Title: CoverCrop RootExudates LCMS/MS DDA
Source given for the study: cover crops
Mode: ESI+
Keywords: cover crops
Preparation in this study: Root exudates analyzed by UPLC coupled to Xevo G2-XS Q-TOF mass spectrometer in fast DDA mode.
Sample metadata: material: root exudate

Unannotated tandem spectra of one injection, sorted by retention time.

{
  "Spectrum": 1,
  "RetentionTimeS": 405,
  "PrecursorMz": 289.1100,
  "mz_values": [67.057,91.056,92.061,107.085,117.079,119.084,125.104,132.091,134.073,135.078,137.040,141.071,145.071,148.111,164.085,168.096,169.109,171.080,175.117,176.130,201.168,202.017,207.110,215.166,220.932,233.145,258.116,262.129],
  "intensity_values": [24.2,32.7,22.9,18.3,41.2,32.7,19.0,18.3,28.1,23.5,26.1,40.5,24.8,18.3,19.0,21.6,45.1,100.0,31.4,24.2,20.9,28.8,19.0,18.3,19.6,24.8,32.0,22.9]
}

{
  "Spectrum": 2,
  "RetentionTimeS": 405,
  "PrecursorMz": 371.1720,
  "mz_values": [100.117,113.118,115.083,131.083,138.057,147.081,161.124,163.119,170.113,176.052,191.144,203.045,211.066,215.053,253.115,254.031,276.206,279.045,290.214,311.232,313.149,331.187,331.237,331.260,331.973,344.231,351.007,355.270],
  "intensity_values": [8.1,4.2,4.4,4.2,14.6,6.1,4.4,12.3,4.2,5.2,4.6,6.9,4.6,5.7,5.1,6.3,9.5,5.2,8.9,7.6,4.9,11.2,100.0,5.9,5.1,13.2,5.6,7.6]
}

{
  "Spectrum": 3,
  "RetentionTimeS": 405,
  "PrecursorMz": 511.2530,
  "mz_values": [105.069,121.034,149.023,150.033,189.055,207.065,208.065,208.074,247.058,248.057,265.106,266.112,287.088,305.103,422.130,453.118,482.263],
  "intensity_values": [1.0,1.1,25.8,1.2,4.7,27.3,1.1,1.2,3.6,1.3,100.0,17.6,9.9,2.5,1.3,2.0,2.2]
}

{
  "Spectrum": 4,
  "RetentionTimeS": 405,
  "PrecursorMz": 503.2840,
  "mz_values": [151.046,152.031,152.038,169.060,169.068,207.066,229.044,251.064,296.230,302.090,311.887,331.113,338.248,356.254,356.269,357.236,357.257,358.245,375.252,376.255,404.092,458.294,459.288,468.270,485.297,486.280,486.300,487.296],
  "intensity_values": [11.2,16.8,15.5,15.0,12.4,20.9,13.1,7.6,8.8,8.8,11.6,9.9,23.6,27.2,13.9,11.6,13.2,8.2,55.6,17.1,9.3,26.7,13.5,24.0,46.6,100.0,47.5,13.7]
}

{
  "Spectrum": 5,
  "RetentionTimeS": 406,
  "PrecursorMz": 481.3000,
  "mz_values": [84.044,112.093,114.101,123.080,129.068,130.053,147.073,149.019,201.169,207.063,247.097,252.121,289.251,290.252,313.910,317.248,318.251,334.282,335.258,335.269,336.263,399.030,414.229,437.261,446.272,447.167,463.328,481.304],
  "intensity_values": [3.3,2.6,3.7,3.0,15.5,10.2,8.2,3.4,3.3,3.7,3.0,3.4,16.2,3.0,3.1,100.0,19.1,7.5,3.8,10.2,2.9,2.8,3.6,7.7,2.7,3.1,4.0,7.3]
}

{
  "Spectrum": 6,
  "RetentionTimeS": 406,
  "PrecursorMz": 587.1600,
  "mz_values": [149.023,161.059,189.052,191.079,207.062,207.075,208.075,243.166,247.098,265.105,276.238,277.070,297.039,300.169,355.090,365.096,375.208,413.121,414.123,420.224,421.149,421.222,460.781,516.419,516.442,569.258,570.754,577.323],
  "intensity_values": [46.4,8.1,15.7,10.9,100.0,32.9,12.3,8.1,28.5,24.3,9.2,11.2,11.7,8.1,10.1,12.0,8.4,26.9,11.5,9.5,10.9,12.0,8.1,9.2,8.4,16.8,10.6,10.1]
}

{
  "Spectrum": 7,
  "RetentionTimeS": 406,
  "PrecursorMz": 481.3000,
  "mz_values": [99.004,107.089,119.089,121.028,129.069,130.051,130.060,142.135,147.078,149.026,156.171,177.127,187.157,207.071,208.068,226.006,276.737,289.182,289.255,317.248,318.252,318.267,334.275,334.290,335.260,335.297,352.306,437.119],
  "intensity_values": [2.4,2.2,2.2,2.2,9.5,6.0,3.3,3.3,15.6,4.1,2.3,2.2,3.4,6.5,5.5,6.7,2.7,2.3,6.6,100.0,9.4,6.9,6.1,3.5,26.7,3.4,3.2,2.3]
}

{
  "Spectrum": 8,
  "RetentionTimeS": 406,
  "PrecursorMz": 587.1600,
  "mz_values": [104.110,111.052,149.017,149.028,150.026,157.044,157.051,167.045,173.128,184.076,189.055,207.063,207.074,208.075,215.097,266.115,320.154,413.122,420.294,438.237,446.246,474.393,490.147,499.765,507.251,508.363,515.170,525.028],
  "intensity_values": [19.7,11.2,19.1,46.3,9.7,15.7,17.5,7.7,8.0,14.5,17.0,100.0,53.1,14.0,16.0,9.7,8.7,10.2,8.2,8.5,8.2,8.0,12.5,15.7,18.0,17.2,8.2,8.7]
}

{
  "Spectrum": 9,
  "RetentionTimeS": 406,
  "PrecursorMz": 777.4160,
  "mz_values": [99.048,249.124,252.062,275.183,283.182,339.090,364.045,390.080,396.239,415.171,417.224,451.093,564.314,585.358,612.217,623.799,637.359,651.064,657.773,659.940,696.249,703.372,713.861,726.016,743.735,761.438,761.464,777.423],
  "intensity_values": [1.0,0.7,0.8,0.7,1.3,1.5,0.7,1.1,0.9,1.3,1.1,0.9,1.8,0.8,0.9,1.1,1.0,0.8,1.0,1.2,0.7,1.4,1.0,1.0,2.1,1.0,2.2,100.0]
}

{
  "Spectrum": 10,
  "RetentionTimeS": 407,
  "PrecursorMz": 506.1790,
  "mz_values": [149.023,150.031,207.065,208.064,208.074,265.107,266.109],
  "intensity_values": [43.3,1.1,45.6,1.5,4.0,100.0,6.0]
}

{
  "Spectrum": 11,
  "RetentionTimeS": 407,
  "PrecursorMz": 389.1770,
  "mz_values": [105.060,123.080,123.118,133.101,148.057,157.108,158.112,162.129,193.125,217.077,223.130,232.040,244.078,247.134,261.117,264.211,265.111,271.037,288.132,294.147,312.227,331.157,331.172,343.950,348.190,349.149,349.176,372.281],
  "intensity_values": [33.3,82.0,39.7,61.5,52.5,47.4,39.7,65.4,62.8,100.0,33.3,39.7,56.4,37.2,37.2,42.3,33.3,42.3,48.7,42.3,51.2,91.8,47.4,33.3,80.7,65.4,97.4,50.0]
}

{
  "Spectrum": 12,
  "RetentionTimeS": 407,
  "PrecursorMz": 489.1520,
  "mz_values": [97.006,132.959,149.019,149.027,150.021,189.060,191.085,193.088,196.171,207.068,208.069,224.137,232.177,265.106,266.102,266.109,283.140,291.852,298.705,319.184,337.652,398.140,401.241,406.292,415.134,432.275,447.244,461.785],
  "intensity_values": [13.0,5.9,40.6,97.4,6.6,11.1,8.1,7.1,10.5,100.0,21.6,5.7,5.2,98.7,7.9,20.0,5.4,6.4,6.6,5.6,5.6,5.9,6.4,6.7,7.3,5.4,12.1,5.7]
}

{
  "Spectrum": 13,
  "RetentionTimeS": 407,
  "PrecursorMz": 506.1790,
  "mz_values": [125.045,149.024,150.027,150.034,189.057,207.065,208.067,265.107,266.110,489.332],
  "intensity_values": [1.3,54.1,2.4,1.2,2.6,51.1,3.1,100.0,12.7,1.1]
}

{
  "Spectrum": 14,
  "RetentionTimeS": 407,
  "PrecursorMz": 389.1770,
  "mz_values": [119.091,123.092,133.084,145.097,155.039,164.149,173.101,174.135,175.129,187.140,198.118,208.058,209.046,214.163,219.208,224.160,232.139,236.099,237.156,249.135,251.193,259.092,261.954,289.148,291.126,343.187,349.140,349.195],
  "intensity_values": [52.6,96.5,40.4,40.4,42.1,40.4,43.9,64.9,42.1,50.9,47.4,40.4,61.4,63.2,87.7,64.9,43.9,42.1,47.4,43.9,43.9,50.9,54.4,100.0,73.7,59.7,47.4,89.5]
}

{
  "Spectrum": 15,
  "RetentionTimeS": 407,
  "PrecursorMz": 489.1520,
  "mz_values": [89.061,100.058,143.113,149.022,149.031,177.062,184.061,189.053,207.063,208.066,208.078,226.148,247.098,265.108,266.112,292.095,308.119,309.177,310.056,316.230,322.286,342.214,355.149,426.065,429.242,432.699,471.269,489.151],
  "intensity_values": [4.8,4.5,5.8,66.6,40.3,10.2,4.4,9.2,73.7,5.6,9.2,5.2,6.1,100.0,11.6,7.7,4.4,6.0,4.6,4.9,4.4,4.4,4.8,4.4,7.3,6.9,4.4,5.6]
}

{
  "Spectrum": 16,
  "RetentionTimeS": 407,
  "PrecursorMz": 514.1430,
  "mz_values": [96.931,135.077,149.020,150.026,161.068,181.065,207.068,208.069,209.068,242.103,247.060,261.113,264.102,265.113,266.110,267.113,268.117,268.128,288.101,290.100,335.117,341.196,348.234,352.131,377.169,479.282,482.111,497.271],
  "intensity_values": [15.0,12.7,19.7,29.7,10.3,18.5,27.4,31.2,8.8,12.4,9.7,12.4,8.8,100.0,49.4,87.8,21.1,19.8,20.6,9.4,16.2,11.2,13.8,9.7,13.8,8.8,12.1,9.1]
}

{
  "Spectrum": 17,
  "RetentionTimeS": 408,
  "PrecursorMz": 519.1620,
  "mz_values": [89.067,112.118,135.089,152.112,203.062,207.053,207.064,207.078,209.126,215.074,242.939,243.062,244.107,265.107,266.111,275.085,293.120,305.102,306.100,345.123,345.147,363.120,384.198,403.093,460.238,475.294,489.426,501.318],
  "intensity_values": [5.1,5.9,7.6,4.8,6.7,6.8,17.8,5.6,7.2,7.0,5.6,5.6,6.2,100.0,15.9,4.8,5.6,14.6,8.3,6.2,7.5,5.1,5.1,11.1,5.0,5.1,5.0,9.2]
}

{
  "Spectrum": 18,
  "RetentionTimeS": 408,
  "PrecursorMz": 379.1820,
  "mz_values": [100.117,111.100,136.127,145.101,149.101,161.029,166.076,170.161,173.111,177.140,180.143,188.094,196.082,197.126,210.120,249.107,251.159,267.131,281.053,291.195,317.222,319.158,321.156,321.204,348.139,355.121,361.184,364.679],
  "intensity_values": [55.9,63.3,89.8,48.5,48.5,44.1,45.6,70.6,61.8,54.4,78.0,44.1,57.4,66.2,42.6,75.0,58.9,58.9,48.5,65.4,79.4,57.4,44.1,52.9,100.0,42.6,63.3,50.0]
}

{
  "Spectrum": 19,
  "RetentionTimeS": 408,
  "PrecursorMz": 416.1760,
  "mz_values": [105.030,107.049,138.068,149.022,159.012,163.078,164.150,174.090,194.066,199.032,244.102,245.111,246.112,247.140,250.056,259.099,273.074,278.135,293.050,296.145,305.178,316.159,317.100,354.059,373.228,373.256,375.223,390.270],
  "intensity_values": [21.4,17.5,20.8,31.7,19.1,21.9,24.6,32.8,18.6,19.7,16.4,22.4,20.2,45.4,17.5,18.6,33.9,16.9,21.3,29.0,43.7,17.5,100.0,18.0,37.2,21.9,26.2,22.4]
}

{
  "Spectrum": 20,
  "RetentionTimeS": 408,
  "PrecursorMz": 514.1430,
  "mz_values": [149.025,150.024,152.111,181.053,182.062,188.002,189.064,207.067,207.082,247.069,249.061,265.092,265.104,265.115,266.108,266.122,267.114,268.120,283.187,289.100,290.112,295.125,338.950,349.214,367.229,474.270,496.194,506.289],
  "intensity_values": [70.6,31.4,51.2,43.7,40.0,25.0,35.6,100.0,25.6,43.1,26.2,24.0,73.7,88.0,72.8,23.5,75.6,31.9,26.2,23.7,33.7,26.2,44.3,49.3,26.9,33.7,23.7,25.6]
}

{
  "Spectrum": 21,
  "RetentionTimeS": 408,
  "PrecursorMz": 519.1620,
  "mz_values": [114.092,149.024,157.081,171.107,197.049,207.064,215.095,239.152,255.092,265.106,277.173,278.227,295.113,305.092,305.106,311.215,315.142,323.155,339.164,404.118,434.433,439.133,447.355,457.272,459.174,473.237,483.328,502.237],
  "intensity_values": [9.6,10.8,11.3,8.8,9.1,23.1,10.6,15.2,10.8,100.0,13.0,18.2,10.6,33.4,34.4,12.3,19.9,13.3,11.6,12.3,13.0,15.0,10.3,10.8,10.6,12.8,13.5,9.3]
}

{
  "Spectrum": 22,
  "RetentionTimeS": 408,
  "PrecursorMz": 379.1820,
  "mz_values": [87.035,97.025,99.050,121.103,135.079,137.099,151.080,167.020,170.079,176.120,205.129,206.127,211.058,211.108,222.196,229.102,235.132,245.072,253.201,278.077,278.160,291.195,297.056,297.136,324.973,343.194,361.201,362.178],
  "intensity_values": [48.4,75.8,58.1,75.7,42.0,67.8,43.6,83.9,83.9,61.3,43.6,56.4,71.0,69.3,48.4,74.2,72.6,43.6,43.6,74.2,75.8,100.0,43.6,45.2,54.9,56.4,93.8,45.2]
}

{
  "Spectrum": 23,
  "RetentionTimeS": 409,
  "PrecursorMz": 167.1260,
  "mz_values": [77.036,84.960,91.054,111.080,112.083,115.052,122.101,127.052,139.057,152.061,152.069,165.066],
  "intensity_values": [4.8,100.0,7.6,6.7,8.6,4.8,6.2,40.4,8.6,13.9,9.0,12.6]
}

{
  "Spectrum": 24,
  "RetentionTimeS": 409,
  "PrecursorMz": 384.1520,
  "mz_values": [132.019,136.085,145.040,149.031,169.052,174.056,174.956,175.058,175.067,178.084,181.085,182.888,193.124,198.115,201.195,213.122,222.165,227.116,236.124,256.101,263.155,279.161,282.149,301.129,303.166,316.106,325.142,349.206],
  "intensity_values": [8.3,11.3,11.0,11.3,9.8,100.0,8.9,8.3,10.4,9.8,7.7,12.2,13.6,10.7,8.6,8.9,16.0,22.3,22.3,28.5,11.6,13.6,11.3,8.0,14.5,9.8,8.3,29.8]
}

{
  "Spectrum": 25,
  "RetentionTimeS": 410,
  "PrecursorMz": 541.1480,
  "mz_values": [140.072,147.086,177.094,186.065,199.825,212.261,228.180,229.054,239.134,243.094,245.123,265.104,282.152,283.106,291.998,292.010,323.987,327.129,384.065,388.067,397.138,422.208,440.210,451.172,456.341,512.217,515.264,518.773],
  "intensity_values": [24.6,34.4,30.3,22.9,22.9,34.4,40.2,40.4,32.0,22.9,74.6,100.0,31.2,27.1,45.9,24.6,42.6,52.5,27.1,22.9,46.7,36.1,32.0,47.0,51.6,26.2,29.5,41.0]
}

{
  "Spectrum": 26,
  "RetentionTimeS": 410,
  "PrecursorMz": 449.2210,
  "mz_values": [135.052,160.080,170.998,175.131,195.104,199.099,207.059,207.072,220.182,229.056,230.049,247.060,260.137,264.133,266.160,267.096,267.112,268.107,277.145,345.244,349.099,367.186,409.180,419.709,431.145,431.334,435.332,441.071],
  "intensity_values": [33.7,27.9,27.9,88.7,26.4,24.2,78.9,98.2,24.2,87.9,27.9,100.0,37.4,35.9,24.9,41.8,25.7,28.6,29.3,41.8,41.0,24.9,30.8,28.6,29.3,27.1,38.9,26.4]
}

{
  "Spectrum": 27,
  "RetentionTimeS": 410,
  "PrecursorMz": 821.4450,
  "mz_values": [89.063,99.049,133.095,165.023,175.109,187.140,207.065,233.089,245.121,246.140,324.179,359.232,407.251,493.263,515.952,524.321,530.704,602.329,618.231,687.803,766.270,772.388,778.312,794.188,804.491,805.497,816.960,821.452],
  "intensity_values": [0.5,1.0,1.4,0.8,1.2,0.8,0.9,1.1,0.5,0.5,0.6,1.1,0.5,0.6,0.5,1.3,0.5,1.2,0.6,0.6,0.5,2.3,0.9,0.5,0.7,2.7,0.5,100.0]
}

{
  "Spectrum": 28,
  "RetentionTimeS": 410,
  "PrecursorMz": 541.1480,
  "mz_values": [93.074,105.033,129.054,133.083,161.055,164.072,173.098,179.033,207.071,229.040,229.060,230.082,234.005,265.112,289.195,310.152,318.160,342.100,404.112,406.201,437.117,469.716,479.227,484.203,501.156,523.247,524.328,525.273],
  "intensity_values": [17.7,15.6,14.6,20.3,81.1,16.6,31.7,17.7,28.7,46.3,34.5,20.8,16.1,100.0,28.6,25.5,14.6,47.9,18.2,25.0,34.7,21.3,18.7,15.1,14.6,27.6,16.1,14.6]
}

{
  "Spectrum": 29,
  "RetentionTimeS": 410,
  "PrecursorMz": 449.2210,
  "mz_values": [111.119,121.031,132.014,149.023,156.039,207.067,229.050,229.059,247.067,249.153,253.102,253.121,257.124,261.140,266.185,274.138,283.184,293.116,310.244,320.135,339.099,367.181,375.224,389.247,390.184,432.242,434.199,449.217],
  "intensity_values": [17.4,29.1,16.9,90.1,21.5,100.0,24.9,39.6,35.5,34.3,24.4,38.9,36.0,23.3,19.8,28.5,20.3,19.2,19.2,27.9,20.3,19.2,20.3,26.2,20.3,22.7,21.5,69.2]
}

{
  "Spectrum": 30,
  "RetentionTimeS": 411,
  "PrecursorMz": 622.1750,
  "mz_values": [125.069,149.027,157.050,170.078,170.088,190.114,191.115,207.062,207.076,208.071,210.150,216.192,247.101,265.103,265.113,266.110,295.121,312.161,313.950,359.137,399.124,413.110,453.112,488.378,524.186,524.257,567.774,613.986],
  "intensity_values": [10.8,46.3,39.4,35.1,11.6,11.9,14.8,75.1,33.5,14.8,20.6,15.9,13.7,100.0,70.7,62.9,24.2,17.4,14.1,15.9,18.5,15.2,47.4,12.7,13.0,12.3,13.7,19.5]
}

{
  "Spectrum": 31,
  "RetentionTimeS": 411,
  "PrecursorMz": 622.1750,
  "mz_values": [100.109,207.064,207.077,208.076,211.139,238.187,244.192,245.211,250.198,251.159,265.106,265.120,266.107,276.194,289.119,289.138,309.211,369.105,384.194,398.186,408.655,413.134,419.258,441.826,452.298,470.383,563.298,573.321],
  "intensity_values": [5.8,42.1,20.9,13.2,6.2,7.4,6.2,5.5,7.0,5.3,100.0,18.0,14.9,5.5,6.0,8.3,7.0,6.8,7.4,5.3,5.7,5.5,5.3,5.8,5.3,11.5,5.7,8.3]
}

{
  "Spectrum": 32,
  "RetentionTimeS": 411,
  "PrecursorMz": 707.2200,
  "mz_values": [99.050,182.151,223.102,265.112,266.125,272.126,296.174,371.123,392.165,401.118,405.113,425.076,426.745,450.661,453.101,461.315,472.216,479.186,510.713,511.739,535.162,549.420,563.307,579.272,584.497,608.353,623.208,688.225],
  "intensity_values": [39.2,27.4,33.3,54.9,35.3,24.5,43.1,24.5,36.3,24.5,25.5,24.5,39.2,25.5,32.3,46.1,27.4,28.4,25.5,92.2,42.2,30.4,26.5,26.5,33.3,25.5,31.4,100.0]
}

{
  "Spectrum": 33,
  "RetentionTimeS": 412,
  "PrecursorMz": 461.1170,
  "mz_values": [94.039,135.093,149.025,175.155,179.078,189.049,207.066,208.069,215.053,220.136,247.093,247.106,256.162,264.124,265.119,266.111,287.105,291.011,307.157,333.213,338.254,339.204,357.112,363.167,405.175,443.241,443.311,445.222],
  "intensity_values": [27.9,27.4,79.5,21.5,43.5,24.7,65.2,19.3,21.5,35.4,84.0,100.0,19.3,33.3,34.9,32.2,18.8,24.7,19.3,17.7,19.3,20.9,27.4,22.5,24.7,22.5,24.7,17.7]
}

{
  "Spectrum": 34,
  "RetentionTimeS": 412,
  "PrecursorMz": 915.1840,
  "mz_values": [184.074,265.103,265.117,368.974,369.969,413.106,413.126,414.128,414.151,427.019,428.015,484.050,485.052,486.046,486.063,487.039,487.058,489.100,562.616,690.102,814.970,839.126,840.127,840.147,897.174,898.175,899.166,915.185],
  "intensity_values": [2.4,2.5,3.3,3.5,1.7,3.5,17.3,2.8,2.0,15.1,2.7,1.7,100.0,5.9,16.0,2.6,9.1,2.0,2.3,1.8,4.6,22.1,2.6,1.8,47.3,22.7,4.2,33.1]
}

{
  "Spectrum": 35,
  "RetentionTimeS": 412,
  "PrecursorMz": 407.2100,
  "mz_values": [124.086,147.121,149.033,154.166,177.055,190.067,204.979,204.990,207.075,227.109,237.107,249.146,253.069,303.169,308.237,309.153,319.217,347.181,347.197,349.192,349.212,352.235,359.233,361.228,367.165,389.131,389.221,389.235],
  "intensity_values": [65.6,78.7,67.2,59.0,75.4,72.1,45.9,62.3,100.0,60.6,80.3,45.9,50.8,55.7,54.1,98.4,63.9,54.1,54.1,80.3,62.3,65.6,68.8,72.1,50.8,54.1,63.9,62.2]
}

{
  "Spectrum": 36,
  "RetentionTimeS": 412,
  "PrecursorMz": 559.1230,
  "mz_values": [109.033,130.120,149.021,149.030,150.020,179.032,204.176,207.068,215.093,229.047,232.098,249.076,265.115,298.182,305.183,335.116,335.193,356.191,363.110,375.201,385.085,430.737,453.292,463.246,470.263,483.258,518.295,542.246],
  "intensity_values": [16.3,13.8,15.0,20.0,10.3,17.7,10.0,27.9,24.4,100.0,21.1,15.2,11.7,9.2,12.2,9.2,20.6,10.3,71.0,9.5,16.0,10.3,9.5,9.8,13.0,9.2,10.3,14.6]
}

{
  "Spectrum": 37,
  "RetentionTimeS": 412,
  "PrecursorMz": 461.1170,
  "mz_values": [98.022,149.024,151.049,153.043,162.926,181.101,189.047,189.056,196.149,207.061,207.069,229.149,230.058,247.093,247.106,248.105,263.192,265.107,279.081,314.108,327.153,334.208,349.229,361.148,373.241,399.177,427.271,444.332],
  "intensity_values": [25.0,28.5,16.9,20.4,18.1,21.0,32.8,31.3,18.1,32.5,95.2,38.4,29.7,100.0,76.5,21.0,24.5,43.6,25.6,23.9,19.2,26.2,20.4,33.2,22.1,26.2,26.8,24.5]
}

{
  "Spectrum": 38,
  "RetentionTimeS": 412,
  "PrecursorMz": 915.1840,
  "mz_values": [207.064,247.101,265.102,368.971,413.124,414.124,414.139,427.011,428.010,484.046,485.052,485.239,486.059,487.062,628.246,775.444,782.262,838.105,839.125,839.156,840.119,840.148,851.734,896.150,897.168,897.206,898.168,915.177],
  "intensity_values": [4.0,2.0,3.1,6.8,18.2,1.6,2.0,15.5,3.2,7.3,100.0,2.1,15.8,14.3,2.3,2.1,2.0,3.8,37.0,9.1,11.6,1.7,1.9,3.0,60.8,11.0,30.5,34.4]
}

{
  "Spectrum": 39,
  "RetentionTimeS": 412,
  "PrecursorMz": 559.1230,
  "mz_values": [118.993,149.023,177.143,179.029,179.038,207.048,207.057,207.070,208.070,215.084,215.096,229.054,230.046,230.061,261.134,265.107,305.146,327.148,345.060,346.189,363.097,363.122,385.083,385.102,417.248,432.157,441.295,489.274],
  "intensity_values": [10.4,10.7,9.3,12.7,12.4,15.0,17.1,60.5,10.1,11.9,13.0,100.0,11.0,13.0,15.0,16.5,9.8,17.4,13.6,10.4,35.6,10.4,17.4,12.9,10.4,12.7,9.6,13.3]
}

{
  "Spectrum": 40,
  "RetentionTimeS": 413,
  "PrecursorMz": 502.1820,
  "mz_values": [149.022,190.073,207.063,220.097,229.043,229.055,277.114,278.135,279.157,291.198,305.096,306.125,331.114,331.137,332.131,336.290,337.224,345.055,378.795,392.448,403.100,404.106,442.221,444.166,445.164,445.181,461.224,466.267],
  "intensity_values": [7.1,8.3,17.4,5.1,24.1,26.4,4.0,9.7,4.1,3.7,5.6,4.4,50.2,4.9,5.8,3.8,6.5,6.7,4.3,4.3,100.0,33.0,3.9,44.6,5.4,6.2,4.2,3.8]
}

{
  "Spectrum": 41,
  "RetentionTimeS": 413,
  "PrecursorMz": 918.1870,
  "mz_values": [163.070,163.077,287.129,358.960,413.118,441.056,444.068,445.066,468.202,482.124,486.043,487.051,487.071,488.057,488.262,489.054,489.071,489.209,489.810,490.058,626.963,650.296,795.159,881.458,900.179,901.173,901.192,918.184],
  "intensity_values": [4.0,12.8,5.5,4.8,13.4,4.1,6.3,4.6,10.9,4.1,5.1,72.5,29.9,77.2,7.8,100.0,28.9,7.7,4.2,10.7,6.3,4.7,4.7,5.0,15.0,5.9,15.5,81.2]
}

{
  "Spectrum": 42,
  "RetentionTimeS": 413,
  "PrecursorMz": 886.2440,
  "mz_values": [117.077,295.043,355.196,365.206,403.172,453.113,453.138,454.119,455.123,456.124,456.241,457.116,457.157,604.116,653.600,751.146,809.142,809.178,810.172,811.165,811.199,812.175,832.811,868.188,868.232,876.816,876.919,886.235],
  "intensity_values": [2.4,2.3,3.8,3.4,2.7,35.0,6.0,91.5,100.0,60.0,3.9,6.7,3.0,5.1,2.9,2.9,2.5,5.7,51.3,7.3,3.9,2.9,2.6,4.0,10.2,2.7,4.8,46.4]
}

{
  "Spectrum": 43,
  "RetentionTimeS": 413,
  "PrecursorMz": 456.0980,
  "mz_values": [111.084,112.111,149.025,151.025,174.059,193.046,207.065,209.075,210.103,217.128,230.049,265.116,274.200,275.120,277.144,292.121,297.047,339.031,341.079,350.290,357.010,382.051,398.049,413.139,415.225,419.672,426.007,438.306],
  "intensity_values": [25.8,58.7,36.1,28.2,59.5,29.0,61.1,25.8,32.9,29.8,29.8,100.0,50.9,54.8,37.6,25.8,37.6,27.4,31.3,32.9,30.5,31.3,51.7,29.0,53.3,27.4,25.8,49.3]
}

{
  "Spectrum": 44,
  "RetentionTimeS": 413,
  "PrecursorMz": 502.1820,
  "mz_values": [149.024,163.147,207.069,215.059,220.095,221.139,229.047,231.076,278.141,279.131,279.147,296.151,305.098,307.168,311.053,331.116,332.124,345.066,358.170,403.099,404.102,412.247,444.164,445.155,445.196,453.051,485.211,492.889],
  "intensity_values": [4.5,3.2,6.7,5.0,5.0,3.3,11.8,3.3,6.5,3.7,5.4,5.4,4.0,3.1,3.6,45.2,4.9,6.3,6.1,100.0,23.1,3.6,22.3,3.3,4.1,4.5,4.5,4.0]
}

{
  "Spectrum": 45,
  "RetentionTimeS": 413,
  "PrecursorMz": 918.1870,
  "mz_values": [149.029,163.072,163.080,255.171,265.109,425.060,444.069,485.033,486.040,486.055,487.031,487.056,488.039,488.061,489.017,489.055,489.209,490.057,666.537,674.701,683.520,786.269,797.463,835.488,896.865,900.177,901.168,918.195],
  "intensity_values": [6.2,7.4,8.5,3.8,8.7,4.6,9.2,7.5,4.5,4.6,7.1,62.1,11.6,55.3,4.1,100.0,5.3,6.0,4.0,3.8,7.2,3.7,5.5,6.7,4.7,13.3,24.4,92.5]
}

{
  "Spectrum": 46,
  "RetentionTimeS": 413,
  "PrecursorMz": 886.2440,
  "mz_values": [453.120,454.118,455.117,455.134,456.105,456.125,457.121,457.145,512.169,524.805,583.976,626.870,648.644,672.677,697.870,752.123,791.598,810.159,810.179,810.476,811.171,811.206,824.828,854.030,868.215,868.246,869.218,886.237],
  "intensity_values": [45.4,100.0,82.8,21.4,8.1,45.4,2.8,4.0,7.1,4.2,2.8,3.3,2.7,2.9,2.9,2.9,4.5,17.8,43.1,3.1,25.1,4.2,3.5,2.7,13.2,10.4,14.0,46.0]
}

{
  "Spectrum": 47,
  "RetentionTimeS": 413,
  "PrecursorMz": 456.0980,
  "mz_values": [99.044,115.072,121.029,121.066,124.076,137.066,149.028,175.022,179.144,196.212,207.071,256.169,261.122,265.112,266.107,266.176,267.112,273.108,273.139,331.037,346.186,367.980,368.983,399.195,400.202,416.139,421.222,438.347],
  "intensity_values": [47.1,27.6,23.6,24.4,23.6,23.6,31.0,26.0,38.2,25.2,100.0,35.0,28.5,23.6,45.1,39.0,30.1,30.1,23.6,29.3,48.0,35.8,45.5,75.6,30.1,59.4,51.2,30.9]
}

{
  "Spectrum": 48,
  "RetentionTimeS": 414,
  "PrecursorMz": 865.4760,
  "mz_values": [203.104,221.143,249.140,287.143,293.168,375.201,435.149,435.232,436.158,437.143,453.120,518.900,540.109,552.273,569.369,611.360,626.727,635.105,641.150,657.356,710.160,719.804,808.848,809.169,809.307,849.011,849.511,865.477],
  "intensity_values": [1.8,0.7,0.6,0.7,0.9,0.9,1.7,1.3,0.9,3.1,1.8,1.7,1.1,0.7,1.6,0.9,0.8,0.8,0.8,0.9,0.7,0.7,0.6,1.0,1.0,0.8,0.7,100.0]
}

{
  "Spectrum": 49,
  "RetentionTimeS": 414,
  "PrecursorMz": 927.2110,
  "mz_values": [296.185,381.238,437.187,443.238,475.095,475.113,476.080,476.107,497.156,497.197,499.491,511.168,513.297,593.832,630.774,635.207,680.279,689.318,694.642,709.935,713.261,720.350,791.123,823.090,823.139,850.153,910.489,927.204],
  "intensity_values": [7.5,4.6,3.5,4.3,72.2,15.4,3.2,25.7,14.9,3.5,3.3,4.0,4.7,3.3,3.5,3.6,3.9,3.3,4.3,3.3,3.9,3.3,8.9,3.3,3.5,3.5,3.8,100.0]
}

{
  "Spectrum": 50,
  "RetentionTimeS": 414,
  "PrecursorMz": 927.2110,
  "mz_values": [260.978,309.202,417.042,437.131,453.104,475.102,476.097,497.147,497.183,497.217,498.155,498.271,503.241,523.157,606.259,697.614,737.914,771.246,807.392,812.838,814.690,865.509,881.138,888.414,910.290,910.749,920.545,927.208],
  "intensity_values": [4.4,5.9,3.2,4.9,5.5,98.3,3.3,10.8,5.1,3.2,3.3,4.0,4.4,3.5,4.0,5.7,3.3,3.9,5.9,6.4,5.9,3.2,5.9,4.4,3.2,3.7,4.0,100.0]
}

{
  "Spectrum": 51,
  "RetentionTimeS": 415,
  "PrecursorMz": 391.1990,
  "mz_values": [123.118,149.025,163.086,165.082,174.048,195.089,195.126,204.983,209.105,230.156,237.048,291.117,291.206,292.149,303.159,309.191,317.213,318.287,328.195,329.208,333.124,333.168,334.187,351.166,355.187,361.220,363.240,373.200],
  "intensity_values": [23.6,70.1,36.2,33.1,24.4,27.6,26.8,100.0,29.1,27.6,29.9,23.6,23.6,32.3,29.1,26.0,96.9,50.4,26.8,46.8,33.1,31.5,39.4,26.0,24.4,30.7,29.9,50.4]
}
